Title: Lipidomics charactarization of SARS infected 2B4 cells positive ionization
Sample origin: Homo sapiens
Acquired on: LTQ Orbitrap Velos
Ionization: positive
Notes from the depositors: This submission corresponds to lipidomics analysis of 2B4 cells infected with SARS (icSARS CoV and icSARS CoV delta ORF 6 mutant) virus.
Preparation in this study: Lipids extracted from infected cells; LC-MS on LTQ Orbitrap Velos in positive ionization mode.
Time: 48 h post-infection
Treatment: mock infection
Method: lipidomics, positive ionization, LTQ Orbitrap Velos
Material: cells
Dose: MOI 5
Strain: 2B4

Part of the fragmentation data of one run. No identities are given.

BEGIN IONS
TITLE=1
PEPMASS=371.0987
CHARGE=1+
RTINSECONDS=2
91.057 14
149.044 3
167.055 1
266.998 5
268.977 8
281.050 3
285.008 100
299.060 6
339.037 2
355.068 37
END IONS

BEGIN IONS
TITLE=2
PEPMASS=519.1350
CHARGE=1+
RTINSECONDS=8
280.995 51
382.917 8
404.896 14
422.953 10
425.201 9
428.935 7
433.997 15
443.314 10
455.991 13
459.215 20
460.998 13
463.151 8
473.148 7
474.105 13
475.121 16
477.705 29
483.484 17
484.296 8
489.728 8
500.356 30
501.193 81
502.051 35
503.078 100
507.408 50
509.074 12
510.131 16
512.727 14
513.569 8
END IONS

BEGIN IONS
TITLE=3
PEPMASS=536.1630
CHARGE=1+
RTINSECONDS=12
91.057 2
149.044 45
167.055 14
221.083 10
223.062 8
225.042 3
239.094 5
281.050 65
283.028 1
297.081 1
299.060 100
326.964 3
341.016 7
344.975 25
355.067 2
359.027 14
415.034 34
503.103 1
520.917 1
END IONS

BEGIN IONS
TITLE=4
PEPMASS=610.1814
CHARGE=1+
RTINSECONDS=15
91.057 4
149.044 12
167.055 4
184.073 1
221.083 24
225.042 2
239.094 15
266.997 1
268.977 3
281.050 12
285.008 35
299.060 19
339.038 1
344.975 6
355.068 100
373.081 1
400.982 10
415.034 8
418.993 6
489.053 1
END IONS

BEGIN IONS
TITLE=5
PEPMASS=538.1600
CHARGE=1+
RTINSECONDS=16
149.044 67
150.043 10
151.041 20
167.055 23
169.052 7
221.083 12
223.066 8
225.054 6
239.093 6
281.050 52
282.050 22
283.047 56
299.060 82
300.061 42
301.057 100
343.013 8
344.973 16
345.977 10
346.972 34
359.026 9
360.028 6
361.024 21
415.035 9
416.033 10
417.032 54
460.949 9
521.914 14
522.913 11
END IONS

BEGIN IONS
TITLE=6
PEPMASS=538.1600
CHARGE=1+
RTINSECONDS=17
281.019 9
281.978 5
282.972 11
299.060 2
301.107 2
353.205 1
433.226 1
502.021 1
504.043 3
505.104 36
519.434 4
520.180 12
521.111 100
521.992 2
526.789 1
END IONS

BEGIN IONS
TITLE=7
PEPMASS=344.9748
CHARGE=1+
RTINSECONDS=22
205.181 2
213.098 4
225.254 3
231.130 3
233.055 9
241.094 2
242.173 3
244.139 3
245.060 2
275.207 2
282.120 3
283.219 3
285.111 3
288.188 3
299.181 4
300.974 6
301.869 2
309.223 7
313.277 6
314.226 2
314.972 3
317.197 5
326.238 24
327.139 100
328.122 13
328.963 14
335.410 3
336.185 3
END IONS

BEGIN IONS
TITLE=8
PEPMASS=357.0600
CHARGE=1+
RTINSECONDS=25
91.057 20
92.057 2
93.054 3
95.086 2
101.059 1
108.044 8
109.101 2
111.044 2
112.075 1
125.094 2
137.058 2
157.086 2
169.047 1
211.057 2
263.044 2
266.996 2
267.994 1
268.995 5
269.977 4
270.974 7
285.008 36
286.009 44
287.005 100
338.212 1
339.108 2
339.143 2
339.175 1
341.033 3
END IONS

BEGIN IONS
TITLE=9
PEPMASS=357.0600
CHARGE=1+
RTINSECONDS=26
115.081 3
185.019 3
199.208 3
213.096 5
227.134 6
229.128 4
243.210 4
245.108 5
257.061 4
267.061 9
268.998 18
273.117 3
283.127 4
285.035 4
295.100 5
297.119 9
299.134 3
300.107 4
311.106 8
313.129 9
315.056 3
321.151 11
329.145 9
338.323 13
339.166 100
340.086 15
347.784 16
348.870 4
END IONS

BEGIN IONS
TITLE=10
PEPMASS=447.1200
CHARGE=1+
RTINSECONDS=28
307.213 3
343.103 4
351.251 3
365.272 3
367.251 3
375.274 3
385.168 5
386.232 4
387.197 6
401.197 7
402.242 5
403.187 17
404.242 3
410.352 4
411.223 14
412.167 5
415.162 4
416.220 6
417.365 3
419.294 5
424.930 4
428.209 23
429.227 100
430.192 30
431.075 76
437.511 9
438.192 11
438.833 12
END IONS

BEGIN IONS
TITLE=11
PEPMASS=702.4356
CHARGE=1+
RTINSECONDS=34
309.251 3
517.389 7
553.455 3
574.823 3
596.860 3
604.434 6
615.526 4
640.523 6
642.414 6
645.639 4
649.636 10
656.402 4
658.360 18
666.518 7
667.498 14
672.147 8
678.585 4
680.418 3
681.458 4
684.441 76
685.467 72
687.184 4
689.531 14
690.698 9
693.174 9
694.056 100
695.344 3
698.317 3
END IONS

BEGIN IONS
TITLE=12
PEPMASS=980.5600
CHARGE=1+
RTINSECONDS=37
314.182 6
367.795 6
503.033 6
577.849 7
649.500 8
761.950 9
815.995 17
856.710 6
891.565 10
902.527 7
920.349 12
922.541 8
927.110 10
934.618 9
936.632 12
944.306 7
945.310 8
947.477 9
952.898 15
955.371 20
957.270 8
961.128 21
962.580 100
963.686 20
964.865 14
967.336 19
969.217 15
971.522 8
END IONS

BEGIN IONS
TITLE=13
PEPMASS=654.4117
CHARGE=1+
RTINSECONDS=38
265.259 7
353.316 15
355.246 29
356.436 6
455.328 32
469.305 31
540.520 8
569.621 8
591.420 8
593.243 6
594.242 11
595.308 6
599.253 16
601.393 17
610.250 19
611.366 10
618.167 20
619.374 31
624.242 7
628.031 6
634.676 25
635.661 12
636.351 100
637.340 84
638.440 18
641.638 8
645.142 34
645.781 36
END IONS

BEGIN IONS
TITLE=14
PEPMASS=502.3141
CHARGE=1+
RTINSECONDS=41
119.085 20
121.028 100
144.030 5
164.071 5
165.090 6
197.059 8
333.074 9
361.272 15
409.105 66
474.652 5
485.125 11
END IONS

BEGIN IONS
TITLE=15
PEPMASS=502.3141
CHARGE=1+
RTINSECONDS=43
259.119 3
281.090 3
355.096 5
361.252 69
409.355 5
414.258 3
415.236 30
428.286 6
430.403 8
439.318 5
441.231 5
442.226 5
456.220 4
458.397 14
459.271 5
466.229 4
467.317 12
474.177 6
475.542 4
479.962 10
481.104 6
484.210 93
485.247 100
486.026 8
487.889 6
491.283 6
492.885 20
493.802 10
END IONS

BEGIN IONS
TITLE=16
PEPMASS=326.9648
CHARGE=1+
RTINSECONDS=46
109.095 1
133.090 6
173.106 2
174.862 7
177.144 5
211.118 2
213.141 2
217.258 2
227.031 2
239.185 4
249.146 2
250.939 100
252.037 2
253.099 5
257.206 2
265.191 3
266.243 2
267.199 4
271.230 2
280.875 4
283.056 3
291.183 2
297.006 2
299.045 3
308.185 12
309.142 38
310.143 5
317.965 2
END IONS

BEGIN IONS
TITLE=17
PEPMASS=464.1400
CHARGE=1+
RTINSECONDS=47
142.049 3
171.145 2
197.061 4
270.307 2
355.101 3
360.194 3
366.278 3
378.082 5
402.126 4
404.278 7
405.232 4
407.169 4
417.427 2
420.291 10
428.348 13
429.254 5
431.107 3
434.271 4
436.161 5
444.122 10
445.322 12
446.229 71
447.100 100
448.275 3
449.291 3
452.951 8
454.656 17
455.347 7
END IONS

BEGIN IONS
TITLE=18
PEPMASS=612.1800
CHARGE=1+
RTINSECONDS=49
91.057 5
133.085 8
140.878 4
149.044 17
151.040 6
167.054 4
221.082 24
222.085 6
223.080 13
239.093 13
240.094 5
241.091 6
281.049 11
283.047 8
285.008 25
286.009 13
287.005 23
299.060 16
300.063 6
301.058 10
344.975 5
346.973 4
355.068 52
356.068 34
357.065 100
398.770 4
402.983 13
417.030 8
END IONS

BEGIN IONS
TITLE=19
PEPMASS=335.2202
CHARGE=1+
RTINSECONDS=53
95.085 4
128.903 3
137.132 3
140.984 3
149.022 8
240.191 3
244.112 3
302.270 3
309.797 3
321.300 3
335.217 100
END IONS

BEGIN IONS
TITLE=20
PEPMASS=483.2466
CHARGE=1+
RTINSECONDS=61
124.961 4
143.048 3
171.118 6
199.083 6
213.171 3
227.186 21
295.153 3
341.213 4
370.175 3
383.219 4
385.209 3
405.381 5
411.218 4
415.200 69
420.351 3
422.252 4
423.282 7
437.442 4
439.264 11
440.902 9
447.225 7
448.275 4
461.405 5
465.159 100
466.310 45
472.233 5
474.063 13
475.150 9
END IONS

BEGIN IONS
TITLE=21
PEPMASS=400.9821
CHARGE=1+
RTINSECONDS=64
200.046 8
227.100 11
228.068 6
283.217 14
287.234 7
289.108 9
299.134 21
300.174 60
301.226 29
311.305 12
322.119 8
324.904 7
327.180 7
340.295 7
341.137 8
345.176 9
357.115 14
359.308 13
365.294 17
369.034 7
371.345 7
373.178 7
378.692 13
382.417 46
383.203 100
384.072 38
385.956 28
392.948 11
END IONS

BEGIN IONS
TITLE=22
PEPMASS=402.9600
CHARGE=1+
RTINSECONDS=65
264.986 4
270.291 6
273.228 5
283.249 34
284.317 19
296.194 5
325.154 9
326.040 4
331.190 5
333.359 7
340.301 5
341.279 6
345.184 5
347.224 16
359.221 12
366.268 5
367.347 12
368.345 6
375.199 5
380.966 8
384.272 32
385.199 100
386.107 32
387.098 15
387.961 35
389.078 5
394.060 16
395.089 7
END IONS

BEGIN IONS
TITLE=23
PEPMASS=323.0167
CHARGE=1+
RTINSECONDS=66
98.984 2
175.002 2
223.038 3
239.034 1
250.049 1
251.033 11
252.037 1
295.022 14
296.026 2
304.023 20
305.026 8
323.017 100
END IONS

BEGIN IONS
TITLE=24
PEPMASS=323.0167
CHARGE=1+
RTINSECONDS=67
167.096 4
174.794 5
205.141 5
207.146 5
210.970 15
212.948 8
225.166 9
227.233 5
235.210 5
239.214 6
249.201 6
251.144 8
253.217 5
261.067 9
263.156 4
265.198 6
267.137 9
277.309 6
279.218 7
281.028 9
287.180 15
287.993 9
292.678 5
295.234 5
304.213 25
305.163 100
306.175 25
313.994 9
END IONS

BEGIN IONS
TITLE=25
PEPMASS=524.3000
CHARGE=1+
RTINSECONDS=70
184.159 3
239.127 1
267.332 2
339.279 44
342.284 1
396.999 2
419.317 6
437.305 5
449.307 1
461.340 2
462.306 1
463.229 2
464.047 3
465.111 2
479.399 2
480.240 2
481.341 7
488.467 2
489.389 3
493.458 2
501.601 2
502.287 2
506.189 100
507.206 23
508.243 2
512.659 4
515.353 11
516.338 3
END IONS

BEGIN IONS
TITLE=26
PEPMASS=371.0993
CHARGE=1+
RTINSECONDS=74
91.057 13
111.043 2
129.054 2
149.045 3
167.053 2
266.998 5
268.262 2
268.977 8
281.050 4
285.008 100
299.059 4
329.081 1
339.037 2
355.068 41
371.094 3
END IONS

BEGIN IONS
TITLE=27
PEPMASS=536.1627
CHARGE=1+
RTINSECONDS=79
91.057 2
149.044 44
167.055 14
221.083 10
223.063 9
225.043 3
239.094 5
281.050 60
283.031 1
297.085 1
299.060 100
326.965 2
341.016 7
344.975 26
355.068 2
359.027 13
415.034 32
520.915 6
END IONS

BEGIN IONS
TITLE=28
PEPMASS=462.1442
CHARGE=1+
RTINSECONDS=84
297.206 2
315.759 1
322.177 1
334.837 1
341.346 1
364.282 1
377.260 2
399.297 2
400.158 1
402.374 1
416.108 3
417.179 2
418.174 4
427.178 2
429.118 3
431.278 3
440.349 3
441.462 2
443.439 4
444.295 20
445.115 100
453.123 4
453.772 2
END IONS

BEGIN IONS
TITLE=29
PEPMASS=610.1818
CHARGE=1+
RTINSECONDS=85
91.057 4
149.044 11
167.055 5
221.083 26
225.041 1
239.094 11
266.999 1
268.977 3
281.050 12
285.008 34
299.060 22
344.975 6
355.068 100
373.079 1
400.983 9
415.034 8
418.993 7
425.323 4
END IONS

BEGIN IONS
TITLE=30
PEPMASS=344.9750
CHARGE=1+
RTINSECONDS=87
123.031 2
226.259 2
233.112 8
238.109 1
241.274 2
248.985 1
271.101 2
283.289 1
288.212 3
289.184 4
299.146 3
301.115 2
302.137 2
306.143 1
309.099 2
313.259 3
315.027 5
317.107 6
322.903 4
326.110 15
327.111 100
328.097 8
329.029 19
335.712 5
336.842 1
END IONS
